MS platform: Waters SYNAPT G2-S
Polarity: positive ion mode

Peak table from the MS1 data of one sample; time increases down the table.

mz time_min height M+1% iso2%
846.6978 8.65 6.5e2 - -
281.1862 8.65 6.4e2 - -
209.1283 8.65 6.3e2 - -
244.1179 8.65 5.7e2 - -
199.1802 8.65 5.5e2 - -
773.5724 8.65 4.7e2 - -
509.3565 8.65 4.5e2 - -
204.1131 8.71 1.2e3 - -
270.1328 8.71 1.2e3 - -
294.2050 8.71 1.2e3 - -
814.6276 8.71 9.7e2 - -
503.1058 8.71 9.3e2 - -
430.0878 8.71 8.5e2 - -
787.6211 8.71 8.4e2 72 -
208.1328 8.71 7.8e2 - -
817.6757 8.71 6.8e2 - -
342.0167 8.71 6.7e2 - -
234.1337 8.71 6.4e2 - -
283.0479 8.71 6.3e2 - -
377.2172 8.71 6.1e2 - -
169.0968 8.71 4.6e2 - -
348.3210 8.77 1.0e3 - -
357.0659 8.77 7.9e2 - -
432.2792 8.77 7.3e2 - -
775.6195 8.77 7.2e2 - -
745.5500 8.77 7.1e2 71 -
237.1598 8.77 7.1e2 - -
761.5995 8.77 7.0e2 - -
212.1641 8.77 6.9e2 - -
216.1226 8.77 6.8e2 - -
146.0816 8.77 6.8e2 - -
210.1116 8.77 6.2e2 - -
443.2466 8.77 6.2e2 - -
759.5837 8.77 5.4e2 - -
376.3574 8.77 4.0e2 - -
399.2477 8.85 9.4e2 - -
221.0837 8.85 9.2e2 - -
277.1915 8.85 8.9e2 - -
219.1866 8.85 7.9e2 - -
185.1648 8.85 7.2e2 - -
